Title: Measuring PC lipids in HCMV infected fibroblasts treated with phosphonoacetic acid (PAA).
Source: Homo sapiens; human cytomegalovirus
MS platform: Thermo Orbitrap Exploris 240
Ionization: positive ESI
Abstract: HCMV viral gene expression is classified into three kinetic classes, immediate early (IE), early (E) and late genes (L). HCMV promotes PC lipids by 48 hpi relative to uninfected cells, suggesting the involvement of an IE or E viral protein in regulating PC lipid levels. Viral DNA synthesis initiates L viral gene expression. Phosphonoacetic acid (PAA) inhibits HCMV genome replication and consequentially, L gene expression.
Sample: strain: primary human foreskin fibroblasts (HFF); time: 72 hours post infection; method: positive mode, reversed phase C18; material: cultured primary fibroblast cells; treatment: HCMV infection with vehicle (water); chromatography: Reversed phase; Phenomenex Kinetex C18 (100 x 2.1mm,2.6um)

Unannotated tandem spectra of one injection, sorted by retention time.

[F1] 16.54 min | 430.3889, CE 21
60.081 <0.125>, 64.977 <0.121>, 98.984 <0.094>, 158.964 <1.000>, 206.770 <0.046>, 220.072 <0.045>, 247.169 <0.052>, 311.296 <0.067>, 360.028 <0.047>, 430.391 <0.083>

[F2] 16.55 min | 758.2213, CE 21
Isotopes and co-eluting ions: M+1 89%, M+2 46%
149.045 <0.089>, 221.084 <0.077>, 281.052 <0.129>, 299.062 <0.286>, 355.070 <0.145>, 359.028 <0.150>, 415.035 <0.151>, 429.089 <0.146>, 503.106 <0.113>, 758.221 <1.000>

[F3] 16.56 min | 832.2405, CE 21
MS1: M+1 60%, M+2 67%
221.085 <0.154>, 225.043 <0.079>, 239.096 <0.101>, 281.052 <0.106>, 299.061 <0.211>, 355.071 <0.638>, 359.028 <0.069>, 415.037 <0.111>, 567.093 <0.071>, 832.238 <1.000>

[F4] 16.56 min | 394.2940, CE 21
75.103 <0.279>, 85.917 <0.285>, 149.023 <0.536>, 150.027 <0.711>, 173.964 <0.252>, 209.117 <1.000>, 299.701 <0.282>

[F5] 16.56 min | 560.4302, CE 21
170.154 <1.000>, 251.886 <0.351>, 461.052 <0.380>, 518.447 <0.498>

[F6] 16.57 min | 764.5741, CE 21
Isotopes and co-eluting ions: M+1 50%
102.128 <1.000>, 764.574 <0.341>

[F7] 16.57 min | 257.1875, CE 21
137.141 <0.009>, 195.013 <0.031>, 243.200 <0.010>, 257.188 <1.000>

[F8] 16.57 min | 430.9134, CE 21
60.081 <0.124>, 64.977 <0.137>, 98.984 <0.066>, 130.992 <0.046>, 158.964 <1.000>, 342.867 <0.041>, 430.914 <0.147>

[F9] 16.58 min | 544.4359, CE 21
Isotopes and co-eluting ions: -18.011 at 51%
58.992 <0.543>, 71.015 <0.612>, 101.967 <0.612>, 140.010 <0.659>, 202.090 <1.000>, 227.083 <0.822>, 321.899 <0.664>, 408.660 <0.655>

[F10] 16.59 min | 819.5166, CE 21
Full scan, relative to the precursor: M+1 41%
156.174 <0.835>, 197.417 <0.760>, 210.716 <0.862>, 312.562 <0.767>, 357.734 <0.790>, 363.200 <0.902>, 413.621 <1.000>

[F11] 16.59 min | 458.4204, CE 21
55.989 <0.741>, 88.112 <0.821>, 93.093 <0.821>, 100.033 <0.845>, 117.868 <1.000>, 147.985 <0.670>, 224.789 <0.933>, 235.221 <1.000>, 435.165 <0.866>

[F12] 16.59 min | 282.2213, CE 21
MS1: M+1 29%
56.006 <0.038>, 73.076 <0.051>, 98.110 <0.037>, 110.967 <0.038>, 139.861 <0.036>, 157.148 <0.035>, 282.222 <1.000>

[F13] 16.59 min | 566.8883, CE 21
158.964 <0.966>, 230.261 <0.408>, 282.279 <0.887>, 283.282 <0.579>, 299.306 <0.730>, 300.309 <1.000>, 310.311 <0.689>, 311.314 <0.958>, 328.341 <0.690>, 430.914 <0.966>

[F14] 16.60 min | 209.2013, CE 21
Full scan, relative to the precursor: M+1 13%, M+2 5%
149.023 <0.046>, 167.034 <0.006>, 209.201 <1.000>

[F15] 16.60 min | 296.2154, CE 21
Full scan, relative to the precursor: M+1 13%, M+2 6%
125.107 <0.196>, 207.186 <0.405>, 296.215 <1.000>

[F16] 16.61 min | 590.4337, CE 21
102.128 <1.000>, 152.087 <0.161>, 158.077 <0.147>, 318.099 <0.139>, 350.972 <0.151>, 370.774 <0.152>, 482.699 <0.133>, 590.430 <0.330>

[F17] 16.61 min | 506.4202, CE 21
60.979 <0.444>, 104.048 <0.506>, 116.107 <1.000>, 123.092 <0.516>, 156.879 <0.445>, 192.243 <0.414>, 297.686 <0.439>

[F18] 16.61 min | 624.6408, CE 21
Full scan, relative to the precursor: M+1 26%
88.112 <1.000>, 344.899 <0.182>, 374.303 <0.185>, 388.186 <0.162>, 458.785 <0.174>, 477.171 <0.193>, 484.544 <0.177>, 507.411 <0.180>, 513.256 <0.759>, 569.319 <0.233>

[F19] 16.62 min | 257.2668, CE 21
86.862 <0.008>, 125.107 <0.011>, 131.902 <0.009>, 135.029 <0.009>, 170.990 <0.008>, 195.013 <0.018>, 196.006 <0.012>, 205.150 <0.008>, 227.735 <0.010>, 257.267 <1.000>

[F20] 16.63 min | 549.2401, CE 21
63.071 <0.723>, 64.960 <0.729>, 64.977 <0.870>, 74.096 <1.000>, 102.128 <0.733>, 155.865 <0.861>, 413.265 <0.911>

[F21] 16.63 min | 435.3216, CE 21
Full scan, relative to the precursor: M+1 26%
85.929 <0.250>, 92.023 <0.256>, 131.022 <0.275>, 174.939 <0.250>, 218.979 <0.243>, 224.010 <0.250>, 256.751 <0.237>, 359.716 <0.265>, 371.066 <0.267>, 435.325 <1.000>

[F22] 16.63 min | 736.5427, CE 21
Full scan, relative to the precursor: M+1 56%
177.074 <0.025>, 255.205 <0.031>, 258.259 <0.032>, 327.809 <0.030>, 495.264 <0.068>, 551.328 <0.072>, 607.391 <0.122>, 663.454 <0.162>, 736.542 <1.000>

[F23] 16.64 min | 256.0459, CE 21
125.107 <0.118>, 157.079 <0.069>, 194.009 <0.664>, 256.046 <1.000>

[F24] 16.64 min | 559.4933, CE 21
129.045 <0.541>, 194.790 <0.545>, 215.997 <0.558>, 216.882 <0.557>, 230.177 <0.726>, 277.787 <0.561>, 449.264 <0.595>, 517.445 <1.000>

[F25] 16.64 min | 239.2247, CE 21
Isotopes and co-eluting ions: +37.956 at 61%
89.060 <0.093>, 102.128 <1.000>, 124.931 <0.085>, 216.928 <0.077>

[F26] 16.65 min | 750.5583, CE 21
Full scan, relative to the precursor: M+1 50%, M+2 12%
88.112 <1.000>, 750.558 <0.526>

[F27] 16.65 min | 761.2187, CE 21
139.865 <0.095>, 158.964 <0.117>, 184.073 <0.371>, 299.061 <0.137>, 301.061 <0.161>, 352.898 <0.110>, 375.145 <0.098>, 387.307 <0.098>, 500.722 <0.114>, 761.221 <1.000>

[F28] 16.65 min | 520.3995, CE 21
64.977 <0.999>, 68.912 <0.891>, 102.128 <0.975>, 107.852 <0.922>, 126.016 <0.802>, 146.023 <1.000>

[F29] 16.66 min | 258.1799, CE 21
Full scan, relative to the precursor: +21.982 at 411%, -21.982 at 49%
50.927 <0.031>, 138.892 <0.032>, 196.005 <0.062>, 199.129 <0.034>, 258.179 <1.000>

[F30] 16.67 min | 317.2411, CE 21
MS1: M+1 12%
102.128 <1.000>, 211.974 <0.074>

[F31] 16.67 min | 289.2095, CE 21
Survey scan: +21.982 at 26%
76.039 <0.113>, 88.112 <1.000>, 201.764 <0.119>

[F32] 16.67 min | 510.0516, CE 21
88.022 <0.824>, 102.128 <1.000>, 117.070 <0.697>, 344.048 <0.812>, 468.931 <0.811>

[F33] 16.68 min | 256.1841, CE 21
88.076 <0.006>, 125.107 <0.005>, 194.009 <0.036>, 256.184 <1.000>

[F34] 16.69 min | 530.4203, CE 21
65.913 <1.000>, 73.964 <0.947>, 102.128 <0.954>, 211.105 <0.929>, 314.673 <0.939>, 369.300 <0.963>, 443.439 <0.919>, 469.138 <0.814>

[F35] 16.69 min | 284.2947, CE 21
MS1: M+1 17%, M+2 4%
284.056 <0.011>, 284.295 <1.000>

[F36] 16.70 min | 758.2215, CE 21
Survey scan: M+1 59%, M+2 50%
149.045 <0.078>, 239.095 <0.092>, 281.051 <0.123>, 299.062 <0.284>, 355.069 <0.113>, 359.028 <0.171>, 415.036 <0.139>, 429.091 <0.120>, 503.107 <0.127>, 758.221 <1.000>

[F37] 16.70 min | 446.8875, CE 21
78.078 <0.526>, 85.101 <0.548>, 149.023 <0.948>, 167.034 <0.672>, 174.938 <1.000>, 200.985 <0.670>, 280.148 <0.586>, 350.919 <0.617>, 377.424 <0.533>, 424.798 <0.534>

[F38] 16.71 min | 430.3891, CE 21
50.056 <0.045>, 60.081 <0.110>, 64.978 <0.135>, 98.984 <0.080>, 158.964 <1.000>, 171.904 <0.047>, 222.225 <0.046>, 233.937 <0.042>, 282.209 <0.045>, 430.389 <0.114>

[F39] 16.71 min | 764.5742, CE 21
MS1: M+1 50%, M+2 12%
102.128 <1.000>, 764.574 <0.398>

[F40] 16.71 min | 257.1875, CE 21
106.019 <0.008>, 195.013 <0.034>, 196.006 <0.013>, 257.188 <1.000>

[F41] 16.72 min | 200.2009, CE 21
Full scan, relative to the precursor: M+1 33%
140.143 <0.327>, 200.201 <1.000>

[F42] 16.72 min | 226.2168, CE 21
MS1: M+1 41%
86.096 <0.044>, 100.112 <0.049>, 102.128 <0.042>, 103.131 <0.029>, 126.128 <0.080>, 154.159 <0.059>, 166.159 <0.028>, 169.101 <0.025>, 184.169 <0.042>, 226.217 <1.000>

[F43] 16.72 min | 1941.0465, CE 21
302.492 <0.835>, 329.307 <0.801>, 334.054 <0.870>, 335.738 <0.844>, 360.701 <0.835>, 421.556 <0.799>, 702.576 <0.820>, 702.885 <1.000>, 1131.278 <0.839>, 1220.048 <0.949>

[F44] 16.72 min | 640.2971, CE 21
76.889 <0.146>, 85.894 <0.145>, 99.940 <0.179>, 102.128 <1.000>, 103.131 <0.283>, 163.048 <0.144>, 239.913 <0.150>, 287.338 <0.166>, 311.296 <0.145>, 538.538 <0.171>

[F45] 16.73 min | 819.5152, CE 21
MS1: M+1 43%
156.174 <1.000>, 272.043 <0.707>, 540.830 <0.733>, 631.482 <0.847>, 674.029 <0.753>, 712.533 <0.656>

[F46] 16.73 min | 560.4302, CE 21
156.954 <0.511>, 158.964 <0.473>, 170.153 <1.000>, 313.713 <0.389>, 348.358 <0.471>, 361.848 <0.385>, 507.712 <0.396>

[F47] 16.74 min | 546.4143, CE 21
64.978 <0.384>, 138.146 <0.245>, 156.138 <1.000>, 169.184 <0.250>, 173.057 <0.317>, 221.868 <0.281>, 348.138 <0.288>, 381.918 <0.278>, 536.785 <0.275>

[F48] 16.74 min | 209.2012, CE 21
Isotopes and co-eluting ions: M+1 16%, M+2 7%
149.023 <0.042>, 167.034 <0.006>, 202.078 <0.009>, 209.201 <1.000>

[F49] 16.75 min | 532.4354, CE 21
61.033 <0.172>, 111.981 <0.166>, 142.123 <1.000>, 189.898 <0.191>, 202.078 <0.997>, 229.211 <0.167>, 245.107 <0.169>, 301.010 <0.172>, 451.767 <0.166>, 455.983 <0.180>

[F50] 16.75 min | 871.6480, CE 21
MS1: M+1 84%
93.127 <0.158>, 147.861 <0.179>, 202.078 <1.000>, 209.202 <0.876>, 210.205 <0.413>, 587.057 <0.189>, 597.011 <0.181>, 770.101 <0.205>

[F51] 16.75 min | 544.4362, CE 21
72.968 <0.201>, 100.868 <0.202>, 146.080 <0.179>, 158.964 <0.266>, 172.941 <0.199>, 202.078 <1.000>, 227.084 <0.270>, 305.272 <0.195>, 327.808 <0.193>

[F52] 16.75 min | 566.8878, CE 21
158.964 <0.795>, 202.078 <1.000>, 282.280 <0.412>, 283.283 <0.356>, 300.308 <0.433>, 309.326 <0.519>, 310.311 <0.335>, 311.313 <0.436>, 327.337 <0.280>, 328.341 <0.370>

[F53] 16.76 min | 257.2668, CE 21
51.032 <0.009>, 51.930 <0.008>, 84.087 <0.007>, 162.940 <0.008>, 195.013 <0.026>, 196.005 <0.023>, 201.239 <0.008>, 202.078 <0.041>, 241.837 <0.007>, 257.267 <1.000>

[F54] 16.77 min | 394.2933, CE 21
72.089 <0.200>, 150.026 <0.443>, 202.077 <1.000>, 203.084 <0.214>, 209.117 <0.543>, 214.778 <0.202>, 261.880 <0.187>, 314.687 <0.194>, 349.982 <0.202>, 394.299 <0.403>

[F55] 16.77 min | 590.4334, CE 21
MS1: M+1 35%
102.128 <1.000>, 178.965 <0.166>, 202.078 <0.811>, 203.082 <0.140>, 203.222 <0.171>, 415.486 <0.179>, 590.431 <0.360>

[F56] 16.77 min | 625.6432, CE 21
88.112 <1.000>, 89.116 <0.236>, 93.091 <0.205>, 190.923 <0.215>, 202.078 <0.985>, 272.818 <0.222>, 511.622 <0.244>, 513.258 <0.484>, 566.568 <0.330>, 625.638 <0.844>

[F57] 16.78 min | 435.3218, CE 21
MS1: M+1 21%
144.848 <0.149>, 202.077 <1.000>, 356.409 <0.166>, 435.326 <0.610>

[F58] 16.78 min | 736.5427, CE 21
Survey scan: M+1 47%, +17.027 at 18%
89.892 <0.028>, 202.078 <0.146>, 299.753 <0.030>, 384.931 <0.031>, 495.264 <0.032>, 551.327 <0.084>, 607.388 <0.137>, 663.456 <0.143>, 695.665 <0.029>, 736.543 <1.000>

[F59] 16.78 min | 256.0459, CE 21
125.107 <0.081>, 194.009 <0.601>, 256.046 <1.000>

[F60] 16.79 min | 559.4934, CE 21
84.627 <0.457>, 104.866 <0.463>, 106.586 <0.409>, 112.579 <0.418>, 115.391 <0.449>, 183.372 <0.481>, 201.392 <0.410>, 274.643 <0.462>, 517.445 <1.000>
